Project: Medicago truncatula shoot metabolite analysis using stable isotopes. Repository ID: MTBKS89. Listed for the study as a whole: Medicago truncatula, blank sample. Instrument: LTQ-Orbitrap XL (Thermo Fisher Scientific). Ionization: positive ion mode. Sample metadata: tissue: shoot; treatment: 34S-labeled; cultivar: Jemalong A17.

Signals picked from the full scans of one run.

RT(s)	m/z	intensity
348	1123.964	6.3e5
348	1057.687	4.8e5
348	1277.859	3.4e5
348	1234.508	2.4e5
348	188.620	2.1e5
348	265.126	1.6e5
348	132.705	1.2e5
348	265.093	1.2e5
348	188.596	1.1e5
349	150.076	6.2e5
349	115.050	5.1e5
349	133.041	4.8e5
349	133.075	4.7e5
349	133.081	4.7e5
349	958.042	4.6e5
349	870.339	4.5e5
349	133.046	4.5e5
349	133.043	4.3e5
349	133.079	3.9e5
349	133.078	3.8e5
349	914.358	3.7e5
349	908.846	3.6e5
349	265.108	3.4e5
349	133.095	3.2e5
349	825.987	3.1e5
349	133.239	3.1e5
349	133.096	2.8e5
349	133.031	2.7e5
349	133.026	2.7e5
349	529.209	2.6e5
349	133.024	2.5e5
349	1090.095	2.3e5
349	133.086	2.3e5
349	133.100	2.3e5
349	1046.411	2.2e5
349	781.970	2.1e5
349	1090.762	2.1e5
349	133.036	2.1e5
349	1002.727	2.0e5
349	959.044	1.8e5
349	281.117	1.6e5
349	782.638	1.4e5
349	826.988	1.2e5
349	577.302	1.1e5
351	776.291	5.8e5
351	842.317	5.0e5
351	435.115	4.5e5
351	974.370	4.3e5
351	644.739	3.8e5
351	710.765	3.1e5
351	512.184	2.7e5
351	1040.900	2.1e5
351	416.141	1.6e5
351	871.006	1.4e5
351	529.202	1.4e5
352	693.226	4.6e5
352	891.306	3.2e5
352	536.229	2.7e5
352	627.701	2.0e5
352	577.363	1.3e5
352	759.754	1.3e5
352	393.091	1.3e5
352	561.171	1.3e5
352	285.119	1.1e5
354	379.112	5.8e5
354	115.050	5.2e5
354	585.218	4.1e5
354	363.091	3.8e5
354	725.176	3.1e5
354	148.074	3.0e5
354	857.230	2.9e5
354	651.245	2.8e5
354	593.122	2.7e5
354	641.214	2.7e5
354	131.053	2.5e5
354	411.184	2.4e5
354	717.272	2.1e5
354	122.071	2.1e5
354	773.268	2.1e5
354	509.161	1.9e5
354	700.234	1.8e5
354	634.206	1.6e5
354	543.237	1.4e5
354	783.298	1.4e5
354	676.187	1.3e5
354	766.261	1.3e5
354	377.107	1.2e5
354	101.071	1.2e5
354	533.093	1.0e5
355	293.146	3.5e5
355	683.195	1.3e5
355	475.084	1.1e5
355	607.138	1.1e5
356	185.032	3.9e5
356	295.114	3.1e5
356	403.156	2.3e5
356	248.088	1.6e5
356	414.104	1.3e5
356	133.561	1.3e5
356	235.093	1.3e5
356	321.188	9.8e4
356	330.143	9.8e4
358	144.048	5.0e5
358	291.130	3.9e5
358	316.127	3.7e5
358	222.029	2.0e5
358	427.165	1.4e5
358	303.061	1.4e5
358	309.058	1.4e5
358	188.067	1.3e5
358	285.014	1.1e5
359	265.118	4.1e5
359	266.160	4.1e5
359	261.145	1.6e5
359	208.973	1.3e5
359	247.058	1.1e5
359	351.115	1.1e5
361	133.561	5.1e5
361	331.150	5.1e5
361	299.118	2.6e5
361	132.066	2.5e5
361	133.066	2.3e5
361	401.038	1.6e5
362	177.087	7.0e5
362	173.056	6.3e5
362	252.108	4.3e5
362	343.135	3.4e5
362	252.144	2.3e5
362	637.231	2.2e5
362	489.157	2.1e5
362	651.210	1.7e5
362	313.124	1.7e5
362	245.104	1.6e5
362	489.193	1.3e5
362	384.162	1.0e5
363	258.110	6.7e5
363	273.120	4.1e5
363	219.027	2.9e5
363	249.037	2.7e5
363	191.066	2.6e5
363	116.071	1.5e5
363	233.063	1.5e5
363	228.108	1.2e5
363	235.022	1.1e5
363	240.045	1.1e5
363	301.043	1.0e5
363	148.065	9.8e4
363	203.053	9.8e4
365	115.050	6.9e5
365	113.000	2.7e5
365	490.177	2.5e5
365	381.080	2.3e5
365	186.016	1.5e5
365	192.999	1.2e5
365	266.135	9.6e4
365	279.048	9.6e4
366	352.340	2.2e5
366	163.060	1.9e5
366	300.059	1.4e5
366	183.086	1.2e5
368	176.103	5.5e5
369	270.202	6.0e5
369	289.103	3.2e5
369	144.618	2.7e5
369	187.037	1.9e5
369	351.224	1.9e5
369	159.076	1.9e5
369	168.049	1.8e5
369	236.124	1.4e5
371	109.028	2.2e5
371	166.053	1.1e5
371	177.076	1.1e5
373	117.029	6.2e5
373	177.087	2.7e5
373	325.113	1.7e5
374	205.082	2.8e5
374	116.034	2.2e5
374	153.076	2.1e5
376	304.162	6.7e5
376	135.040	3.8e5
376	146.081	3.3e5
376	275.124	2.3e5
376	152.584	1.4e5
377	263.087	5.3e5
377	175.108	2.5e5
377	113.133	2.0e5
377	324.115	1.8e5
377	280.125	1.6e5
379	391.073	3.0e5
379	129.066	2.7e5
379	177.069	2.5e5
379	177.055	2.4e5
379	177.053	2.2e5
379	1095.293	2.0e5
379	177.071	1.5e5
379	177.052	1.4e5
379	485.171	1.1e5
379	919.238	1.1e5
379	353.102	9.8e4
381	178.059	6.4e5
381	881.281	6.2e5
381	1057.336	5.0e5
381	354.114	4.2e5
381	969.309	2.7e5
381	1079.318	2.7e5
381	202.082	2.6e5
381	743.172	2.1e5
381	947.308	1.8e5
381	1233.391	1.8e5
381	162.076	1.3e5
381	900.259	1.2e5
381	378.137	1.1e5
381	143.082	9.7e4
382	567.119	2.9e5
382	177.071	1.8e5
384	118.086	5.0e5
384	191.103	3.8e5
384	491.183	1.7e5
384	182.048	1.3e5
384	391.064	1.3e5
384	413.054	9.6e4
385	252.974	1.1e5
385	120.077	1.0e5
387	695.233	3.3e5
387	242.086	2.0e5
387	171.017	1.5e5
387	167.092	1.4e5
389	159.051	5.2e5
389	218.114	2.3e5
389	541.160	2.3e5
389	387.161	1.7e5
389	557.132	1.7e5
389	255.108	1.4e5
389	293.063	1.2e5
391	116.070	6.8e5
391	1203.411	1.9e5
392	145.050	6.4e5
392	289.092	5.6e5
392	490.177	5.1e5
392	505.177	4.8e5
392	1049.339	4.0e5
392	127.039	3.8e5
392	241.103	3.6e5
392	144.066	3.5e5
392	1159.411	3.5e5
392	783.218	3.3e5
392	361.134	3.2e5
392	1065.313	3.2e5
392	388.182	3.0e5
392	208.080	2.2e5
392	206.085	1.9e5
392	259.081	1.8e5
392	1027.357	1.6e5
392	279.048	1.6e5
392	403.156	1.5e5
392	487.166	1.4e5
392	335.108	1.2e5
392	1386.500	1.2e5
392	184.072	1.1e5
392	1199.406	1.0e5
392	198.097	9.6e4
394	515.173	6.9e5
394	1185.401	5.5e5
394	173.056	5.0e5
394	251.076	4.7e5
394	501.168	4.3e5
394	857.289	4.2e5
394	353.120	3.3e5
394	362.097	2.9e5
394	843.285	2.3e5
394	533.156	2.3e5
394	217.082	2.0e5
394	544.199	1.8e5
394	441.101	1.6e5
394	559.199	1.5e5
394	418.156	1.5e5
394	432.172	1.4e5
394	441.119	1.3e5
394	427.131	1.2e5
394	704.214	1.2e5
394	506.348	1.1e5
394	444.171	1.0e5
394	269.087	1.0e5
395	317.096	3.0e5
395	504.193	2.2e5
395	231.134	1.9e5
395	286.114	1.8e5
395	270.061	1.2e5
395	282.081	1.2e5
395	576.225	9.9e4
397	503.209	4.1e5
397	476.198	3.0e5
397	238.092	2.4e5
397	162.076	2.2e5
397	627.235	2.1e5
397	400.182	1.9e5
397	447.171	1.8e5
397	443.163	1.7e5
397	465.182	1.6e5
397	986.378	1.4e5
397	170.056	1.1e5
397	116.073	1.1e5
397	457.167	1.1e5
397	211.552	1.0e5
399	649.217	4.5e5
399	644.261	3.8e5
399	461.173	3.3e5
399	105.055	3.1e5
399	569.230	3.0e5
399	665.191	2.0e5
400	171.149	3.6e5
400	175.108	1.5e5
400	672.256	1.2e5
402	205.118	6.9e5
402	332.155	6.3e5
402	204.087	3.9e5
402	187.108	2.3e5
402	491.184	2.0e5
402	679.227	1.9e5
402	190.119	1.5e5
402	354.151	1.4e5
402	260.053	1.3e5
402	117.055	1.2e5
402	547.235	9.6e4
404	337.111	6.8e5
404	353.085	6.5e5
404	134.045	1.1e5
404	305.134	1.0e5
404	485.198	9.9e4
406	175.119	6.9e5
406	335.064	5.5e5
406	138.060	4.4e5
406	143.082	2.0e5
406	171.017	1.9e5
406	205.082	1.3e5
406	677.180	9.7e4
407	110.060	5.1e5
407	199.044	3.3e5
407	176.092	3.0e5
407	240.090	9.7e4
409	176.011	5.4e5
409	160.037	4.4e5
409	297.085	3.3e5
409	167.091	1.4e5
409	152.071	1.2e5
410	306.049	3.4e5
410	139.052	3.0e5
410	155.043	1.6e5
410	239.114	1.4e5
410	329.144	1.3e5
410	138.045	1.3e5
410	351.126	1.1e5
412	224.077	4.6e5
412	312.130	2.7e5
412	189.039	2.6e5
412	471.096	2.1e5
412	258.097	2.0e5
412	242.077	1.6e5
414	118.086	6.5e5
414	162.113	5.3e5
414	195.088	4.0e5
414	445.167	3.2e5
414	445.193	3.2e5
414	335.095	3.0e5
414	218.102	2.9e5
414	351.069	2.8e5
414	225.061	1.6e5
414	277.103	1.2e5
414	125.986	1.2e5
414	331.143	1.0e5
414	173.034	9.9e4
415	191.066	6.5e5
415	226.055	5.6e5
415	221.077	2.9e5
415	224.059	2.1e5
417	144.101	3.8e5
417	197.090	1.7e5
417	517.224	1.6e5
417	213.064	1.5e5
417	152.521	1.0e5
418	207.050	6.6e5
418	255.098	5.2e5
418	240.034	4.1e5
418	473.082	3.5e5
418	306.130	2.5e5
418	238.038	2.3e5
418	232.129	2.0e5
418	357.114	1.7e5
418	237.044	1.5e5
418	143.034	1.5e5
418	112.076	1.5e5
418	384.150	1.4e5
418	129.102	1.4e5
418	161.056	1.1e5
420	129.055	6.2e5
420	457.117	5.0e5
420	203.103	4.5e5
420	343.135	2.4e5
420	123.055	1.4e5
420	286.113	1.3e5
